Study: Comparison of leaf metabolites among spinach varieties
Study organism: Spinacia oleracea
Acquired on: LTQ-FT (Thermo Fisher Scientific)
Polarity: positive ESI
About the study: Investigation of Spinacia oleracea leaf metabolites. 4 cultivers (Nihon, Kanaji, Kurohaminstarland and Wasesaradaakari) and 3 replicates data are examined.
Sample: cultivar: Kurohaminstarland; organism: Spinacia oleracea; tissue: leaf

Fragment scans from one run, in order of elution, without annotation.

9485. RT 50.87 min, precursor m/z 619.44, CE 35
221.25 21
225.20 8
237.09 7
301.27 10
352.22 29
353.35 13
365.01 8
393.18 9
421.40 6
525.26 10
526.29 45
527.33 36
538.41 8
539.40 28
565.38 7
583.41 29
600.43 36
601.35 100

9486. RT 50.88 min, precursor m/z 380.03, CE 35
310.01 1
311.91 100

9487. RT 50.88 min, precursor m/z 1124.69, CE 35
863.46 1
864.56 2
899.55 1
949.72 2
994.70 2
995.55 6
1037.68 1
1038.63 4
1062.65 1
1065.70 25
1066.60 100
1096.67 4
1105.76 3
1106.65 25

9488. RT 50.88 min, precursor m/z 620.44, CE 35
219.22 7
221.22 9
222.48 7
223.25 8
287.02 8
302.04 7
353.57 10
367.30 9
394.33 11
409.36 18
528.44 20
533.06 11
560.79 22
561.41 92
584.41 37
589.31 11
593.29 33
602.20 100

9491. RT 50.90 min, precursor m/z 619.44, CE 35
208.43 8
221.15 24
223.32 8
225.20 8
287.38 12
311.22 9
352.10 31
353.31 18
393.30 11
525.43 18
526.40 62
527.32 45
538.38 12
539.40 30
582.42 11
583.39 23
600.46 71
601.44 100

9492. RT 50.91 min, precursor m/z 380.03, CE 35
311.88 100

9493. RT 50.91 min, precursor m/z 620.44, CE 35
221.03 7
222.30 6
368.31 7
394.36 13
409.25 15
446.34 6
527.23 8
528.23 23
529.07 9
539.28 5
540.35 12
561.28 100
562.29 7
584.34 27
589.03 19
593.31 20
601.84 18
602.53 80

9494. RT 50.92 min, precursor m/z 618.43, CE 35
221.23 17
225.05 7
287.20 6
299.14 7
325.15 8
352.23 49
365.29 6
406.94 7
472.18 17
525.20 29
526.27 100
538.31 65
581.63 6
582.51 11
587.26 8
599.41 16
600.44 52
603.54 5

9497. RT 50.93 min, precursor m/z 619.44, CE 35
221.19 23
222.10 10
225.17 12
352.21 41
353.20 18
389.33 8
393.28 13
407.23 15
525.39 16
526.37 42
527.31 45
538.32 9
539.34 48
561.35 9
583.36 32
587.23 15
600.48 37
601.46 100

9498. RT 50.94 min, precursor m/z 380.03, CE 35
311.92 100

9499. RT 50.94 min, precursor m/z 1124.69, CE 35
864.60 2
899.55 2
949.55 1
994.75 2
995.69 7
1038.58 3
1062.63 2
1065.74 12
1066.61 100
1067.57 1
1096.53 4
1106.61 28

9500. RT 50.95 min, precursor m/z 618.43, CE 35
208.31 9
221.25 21
247.11 8
287.21 11
299.18 16
311.28 9
352.25 72
365.09 15
389.26 11
407.32 10
432.20 9
472.28 26
525.45 45
526.38 100
538.28 83
582.44 13
599.49 28
600.39 65

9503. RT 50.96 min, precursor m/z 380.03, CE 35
309.98 2
311.23 16
311.96 100

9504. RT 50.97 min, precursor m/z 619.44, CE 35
221.11 11
269.23 9
311.29 9
312.33 10
326.42 12
347.10 10
352.48 23
353.32 21
407.29 10
473.24 14
526.32 12
527.23 32
538.41 13
539.39 43
583.44 20
587.22 9
600.93 36
601.56 100

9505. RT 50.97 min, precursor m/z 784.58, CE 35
387.37 31
469.07 14
491.48 18
502.43 51
503.24 55
504.51 69
505.47 44
522.30 27
553.79 46
567.30 20
601.72 13
622.32 12
643.35 100
671.31 16
685.93 14
711.22 12
724.58 12
756.81 15

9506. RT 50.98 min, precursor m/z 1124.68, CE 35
863.44 1
864.45 2
899.57 1
949.68 2
994.65 3
995.57 7
1037.68 1
1038.64 5
1062.63 3
1065.84 33
1066.62 100
1067.47 2
1096.61 4
1105.74 5
1106.62 28

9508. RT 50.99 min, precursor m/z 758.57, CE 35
259.31 9
319.44 26
478.30 64
483.13 8
496.22 66
502.35 100
503.59 20
520.50 22
547.88 10
575.10 46
640.46 13
653.59 18
665.87 9
668.74 12
699.56 10
702.37 7
740.59 10
743.47 7

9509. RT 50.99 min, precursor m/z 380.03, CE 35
309.95 1
311.93 100

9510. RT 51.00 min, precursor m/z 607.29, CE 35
363.25 2
395.31 15
396.25 1
473.20 2
515.21 1
547.25 100
548.27 13
575.23 6
579.19 3

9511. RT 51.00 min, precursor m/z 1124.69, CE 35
863.56 1
864.49 2
899.71 1
949.74 1
967.47 1
994.73 2
995.61 7
1038.04 2
1038.72 4
1062.77 2
1065.77 18
1066.61 100
1067.53 1
1096.56 4
1105.97 4
1106.64 22

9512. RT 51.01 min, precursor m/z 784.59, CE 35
387.14 21
491.18 30
502.32 67
503.34 100
504.33 88
505.32 51
520.43 95
522.38 83
527.54 26
553.60 95
586.09 19
591.41 38
643.37 74
671.47 22
672.59 24
724.37 50
751.97 24
766.41 52

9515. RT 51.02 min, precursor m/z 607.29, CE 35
395.23 10
473.36 1
515.26 2
547.26 100
548.29 15
575.27 6
576.31 1
579.21 2

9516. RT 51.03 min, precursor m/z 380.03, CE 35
311.95 100

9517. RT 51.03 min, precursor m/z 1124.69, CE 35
863.68 1
864.53 2
882.26 1
899.54 2
949.43 1
994.70 1
995.65 6
1038.65 4
1062.88 1
1065.86 13
1066.61 100
1067.55 2
1096.55 4
1106.61 27

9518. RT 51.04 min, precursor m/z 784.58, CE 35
311.60 16
387.32 30
478.64 20
485.26 16
492.24 17
502.38 24
503.49 17
505.49 16
522.23 15
530.84 18
553.86 55
571.57 28
619.37 16
643.40 100
700.32 24
726.26 15
764.97 17
766.30 19

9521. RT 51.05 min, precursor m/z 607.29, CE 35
395.20 8
473.33 2
515.36 2
547.26 100
548.26 17
575.25 6
576.35 1
579.31 3

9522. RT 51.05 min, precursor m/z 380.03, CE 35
311.35 9
311.98 100

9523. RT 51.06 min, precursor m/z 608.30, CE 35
395.25 1
396.24 4
397.30 1
448.21 2
473.25 1
474.35 1
516.29 2
547.25 38
548.22 100
549.23 9
575.28 2
576.19 6
577.27 1
579.30 3
580.43 2

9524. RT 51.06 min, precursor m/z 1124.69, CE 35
864.49 2
882.54 1
898.83 1
899.61 1
949.53 1
967.57 1
994.79 3
995.59 6
1038.04 2
1038.69 3
1062.73 1
1065.84 25
1066.63 100
1067.67 2
1095.93 1
1096.64 3
1106.52 27

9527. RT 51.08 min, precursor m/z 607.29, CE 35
395.21 4
461.25 1
473.31 2
515.26 2
547.28 100
548.29 14
575.23 6
579.30 2

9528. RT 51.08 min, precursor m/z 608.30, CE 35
395.33 2
396.27 2
448.31 1
474.32 2
515.34 1
516.20 2
547.29 59
548.27 100
549.28 8
575.31 3
576.25 6
579.39 2
580.33 3

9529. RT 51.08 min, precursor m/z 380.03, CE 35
311.90 100

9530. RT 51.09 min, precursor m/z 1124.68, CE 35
864.54 2
881.49 1
899.52 1
949.53 1
994.49 1
995.55 8
1038.60 4
1062.63 2
1065.84 12
1066.61 100
1067.54 1
1078.62 1
1096.64 5
1106.64 25

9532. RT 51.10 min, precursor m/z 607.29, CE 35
395.27 2
461.35 1
473.16 1
515.26 2
547.30 100
548.28 17
575.26 7
579.37 2

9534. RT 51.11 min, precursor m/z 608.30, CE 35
395.18 1
396.23 1
461.45 1
462.30 1
473.24 1
474.36 2
515.25 1
516.28 1
547.28 77
548.27 100
549.28 6
575.26 4
576.23 7
579.33 3
580.32 3

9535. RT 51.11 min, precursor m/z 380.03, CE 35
311.93 100

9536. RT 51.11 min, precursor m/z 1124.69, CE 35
864.55 2
882.66 1
899.40 1
949.68 1
994.77 2
995.58 6
1038.55 2
1062.64 1
1066.51 100
1067.48 2
1096.69 3
1106.56 25

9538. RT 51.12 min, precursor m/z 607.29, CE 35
395.23 2
473.20 1
515.21 1
547.28 100
548.24 15
575.31 5
579.30 3

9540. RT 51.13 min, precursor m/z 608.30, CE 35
547.27 12
548.28 100
549.23 8
576.17 6
579.28 1
580.37 2

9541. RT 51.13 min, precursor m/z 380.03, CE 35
311.95 100

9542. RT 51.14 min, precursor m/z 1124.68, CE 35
863.44 1
864.54 2
898.42 1
899.49 2
949.70 1
967.67 1
994.52 4
995.54 8
1037.59 1
1038.60 5
1062.69 2
1065.90 53
1066.65 100
1067.63 1
1095.69 2
1096.71 5
1105.76 8
1106.68 29

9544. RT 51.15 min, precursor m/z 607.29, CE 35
395.17 2
473.15 2
487.37 1
547.29 100
548.26 18
575.20 7
578.29 1
579.31 2

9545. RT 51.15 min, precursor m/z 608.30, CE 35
396.21 1
474.24 1
516.26 1
547.47 22
548.31 100
549.38 10
576.28 6
579.48 1
580.39 2

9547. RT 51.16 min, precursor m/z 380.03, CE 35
310.11 2
311.89 100

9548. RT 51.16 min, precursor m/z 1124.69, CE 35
864.49 2
899.43 2
949.57 1
994.71 1
995.70 7
1038.51 4
1062.79 1
1066.52 100
1067.65 3
1096.66 4
1106.57 23

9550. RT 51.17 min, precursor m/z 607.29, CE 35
461.31 1
473.27 2
515.23 1
547.31 100
548.32 14
575.30 6
579.32 2

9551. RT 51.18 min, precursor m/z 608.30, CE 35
474.33 1
516.29 2
547.30 43
548.27 100
549.31 7
575.24 3
576.26 7
579.20 1
580.27 3

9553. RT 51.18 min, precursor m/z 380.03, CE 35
311.95 100

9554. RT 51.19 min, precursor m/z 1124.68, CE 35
864.59 2
899.55 1
949.61 1
994.59 2
995.60 7
1038.64 4
1062.60 1
1065.74 17
1066.60 100
1067.53 2
1096.60 4
1105.76 3
1106.66 26

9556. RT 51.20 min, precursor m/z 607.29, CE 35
473.27 2
515.21 2
547.28 100
548.29 15
575.26 6
578.25 1
579.32 3

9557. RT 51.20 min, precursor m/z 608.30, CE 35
474.31 2
488.31 1
516.13 1
547.45 17
548.24 100
549.30 10
576.18 6
579.30 1
580.29 3

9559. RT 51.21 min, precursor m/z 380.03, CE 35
311.92 100

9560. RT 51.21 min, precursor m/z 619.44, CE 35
221.23 28
222.22 9
286.30 9
312.39 12
352.59 24
353.42 18
375.34 10
392.52 8
407.29 17
473.25 12
525.91 16
526.81 20
527.47 92
538.71 13
539.52 39
565.19 10
583.54 18
601.33 100

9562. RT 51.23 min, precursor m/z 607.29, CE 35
461.25 1
473.35 2
515.29 1
547.30 100
548.24 15
575.28 6
579.26 2

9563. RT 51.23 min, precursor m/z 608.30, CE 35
474.32 1
516.24 1
547.42 38
548.29 100
549.23 9
575.29 2
576.23 6
579.27 1
580.26 3

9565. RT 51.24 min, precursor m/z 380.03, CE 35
311.91 100

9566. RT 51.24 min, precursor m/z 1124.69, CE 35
863.47 2
864.47 3
898.59 1
899.57 1
949.70 1
994.57 3
995.56 7
1037.67 2
1038.63 4
1062.64 2
1065.66 41
1066.61 100
1067.64 1
1095.76 2
1096.76 4
1105.59 8
1106.62 27

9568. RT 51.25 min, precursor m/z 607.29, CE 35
547.28 100
548.26 17
575.28 6
579.31 3

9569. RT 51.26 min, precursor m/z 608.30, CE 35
474.34 2
516.31 2
547.34 20
548.31 100
549.29 7
575.41 1
576.25 6
579.24 1
580.32 2

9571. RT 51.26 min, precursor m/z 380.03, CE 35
310.04 2
311.88 100

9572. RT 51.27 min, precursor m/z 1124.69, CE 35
863.51 2
864.48 2
898.57 2
899.57 1
948.60 1
949.68 1
994.57 8
995.61 7
1037.65 3
1038.62 5
1061.73 1
1062.71 1
1065.64 91
1066.59 100
1095.64 4
1096.66 4
1105.62 20
1106.63 26

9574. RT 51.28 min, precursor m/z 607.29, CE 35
473.28 2
515.25 1
547.27 100
548.34 15
575.31 5
578.35 1
579.23 3

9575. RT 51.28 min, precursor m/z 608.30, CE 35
474.28 2
516.18 2
547.34 29
548.25 100
549.28 8
575.42 2
576.29 5
579.28 1
580.36 2

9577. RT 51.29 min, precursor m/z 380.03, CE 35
311.96 100

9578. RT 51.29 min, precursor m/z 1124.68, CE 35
864.58 2
899.50 2
949.53 1
994.64 2
995.59 7
1038.69 4
1062.80 2
1065.84 11
1066.60 100
1067.49 2
1096.60 5
1106.59 27

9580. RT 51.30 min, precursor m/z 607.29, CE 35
473.24 1
515.17 1
547.27 100
548.26 15
575.21 7
579.38 2

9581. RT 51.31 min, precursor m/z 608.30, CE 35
474.27 2
516.28 1
547.25 17
548.30 100
549.26 8
575.44 1
576.24 5
580.35 3

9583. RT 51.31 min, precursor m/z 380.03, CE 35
310.21 1
311.88 100

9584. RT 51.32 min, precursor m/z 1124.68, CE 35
864.52 3
899.57 2
967.56 1
995.61 7
1038.68 4
1062.78 1
1065.85 10
1066.61 100
1067.50 3
1096.57 4
1106.64 25

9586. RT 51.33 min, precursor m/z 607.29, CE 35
461.35 1
473.25 2
515.19 2
547.26 100
548.29 16
575.20 6
576.32 1
579.32 3

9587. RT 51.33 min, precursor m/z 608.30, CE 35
474.36 1
547.39 17
548.27 100
549.30 8
575.69 2
576.31 6
579.11 1
580.37 2

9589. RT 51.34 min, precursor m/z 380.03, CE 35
311.94 100

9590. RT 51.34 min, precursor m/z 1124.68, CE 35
864.57 2
899.40 2
949.65 1
995.59 8
1038.68 4
1062.66 1
1065.99 19
1066.62 100
1067.71 1
1096.58 4
1106.65 31

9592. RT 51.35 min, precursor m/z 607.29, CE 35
473.36 1
515.19 2
547.24 100
548.33 16
575.25 5
576.23 1
578.21 1
579.24 2
